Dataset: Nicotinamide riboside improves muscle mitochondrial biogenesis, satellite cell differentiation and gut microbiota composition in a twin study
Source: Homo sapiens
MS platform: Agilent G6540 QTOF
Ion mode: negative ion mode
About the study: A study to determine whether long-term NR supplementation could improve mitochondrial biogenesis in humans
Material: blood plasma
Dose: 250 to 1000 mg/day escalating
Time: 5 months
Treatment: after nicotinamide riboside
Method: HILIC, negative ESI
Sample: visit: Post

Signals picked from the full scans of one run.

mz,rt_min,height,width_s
536.996,9.21,9.1e2,12
318.987,9.22,1.2e3,20
450.992,9.24,1.2e3,10
226.993,9.24,1.1e3,24
244.988,9.25,1.4e3,15
422.999,9.25,1.2e3,31
258.999,9.25,9.8e2,12
314.989,9.25,9.0e2,15
380.999,9.25,8.9e2,4
374.989,9.26,1.1e3,10
370.996,9.26,9.0e2,17
488.995,9.28,1.0e3,17
344.991,9.30,9.5e2,15
450.988,9.30,8.9e2,6
468.997,9.33,9.0e2,15
340.992,9.33,8.8e2,6
256.987,9.34,1.1e3,21
532.995,9.34,8.8e2,10
368.991,9.35,1.2e3,29
268.990,9.35,9.1e2,4
350.992,9.36,1.2e3,11
537.000,9.36,9.2e2,29
434.994,9.36,9.0e2,15
276.991,9.37,1.1e3,6
426.984,9.37,9.7e2,6
356.994,9.38,1.1e3,20
458.992,9.38,9.5e2,43
406.997,9.38,8.8e2,9
474.995,9.38,8.8e2,6
466.998,9.39,9.1e2,10
268.986,9.40,1.2e3,21
342.984,9.40,1.1e3,6
390.996,9.40,1.0e3,13
550.999,9.40,9.2e2,35
384.992,9.40,9.0e2,5
334.992,9.40,8.8e2,10
482.995,9.41,8.9e2,22
244.987,9.42,1.2e3,6
452.993,9.42,8.8e2,7
306.995,9.43,1.1e3,12
416.997,9.43,9.4e2,35
464.997,9.43,9.3e2,31
324.992,9.44,1.1e3,49
340.990,9.45,1.0e3,4
520.998,9.45,9.4e2,18
452.998,9.45,8.8e2,13
408.992,9.46,1.1e3,41
344.987,9.46,1.0e3,10
392.987,9.46,9.6e2,7
499.000,9.46,9.6e2,26
386.990,9.48,1.1e3,12
390.999,9.51,1.1e3,22
508.995,9.53,9.2e2,9
562.999,9.54,1.0e3,18
486.988,9.54,9.3e2,4
420.994,9.55,9.9e2,3
218.989,9.55,8.9e2,23
675.006,9.55,8.9e2,8
448.996,9.55,8.8e2,16
296.997,9.56,9.1e2,32
360.993,9.56,8.9e2,7
456.994,9.59,9.3e2,6
476.989,9.59,9.1e2,18
432.995,9.60,1.1e3,43
622.998,9.61,8.9e2,41
706.999,9.62,9.8e2,12
564.991,9.62,9.2e2,19
350.994,9.62,9.0e2,7
574.994,9.62,8.9e2,8
447.001,9.65,9.6e2,6
426.992,9.65,9.4e2,10
354.991,9.65,9.0e2,17
374.991,9.66,1.1e3,28
294.985,9.66,9.4e2,17
490.995,9.67,1.1e3,25
514.997,9.68,9.4e2,18
494.991,9.68,8.8e2,18
358.995,9.69,1.2e3,37
244.990,9.70,9.9e2,7
228.991,9.70,9.2e2,8
326.991,9.71,1.4e3,70
620.997,9.71,8.8e2,27
400.995,9.73,9.4e2,16
341.001,9.73,9.3e2,12
342.986,9.73,8.9e2,10
384.991,9.73,8.8e2,11
406.993,9.74,1.2e3,19
473.000,9.74,1.1e3,26
426.995,9.74,9.2e2,5
230.988,9.75,9.3e2,31
418.997,9.75,9.0e2,15
408.990,9.75,9.0e2,3
506.997,9.76,9.5e2,7
522.998,9.76,9.3e2,32
420.992,9.76,8.8e2,8
300.994,9.77,1.1e3,45
324.991,9.77,1.0e3,11
314.993,9.77,1.0e3,8
548.994,9.77,8.8e2,4
352.994,9.78,1.0e3,3
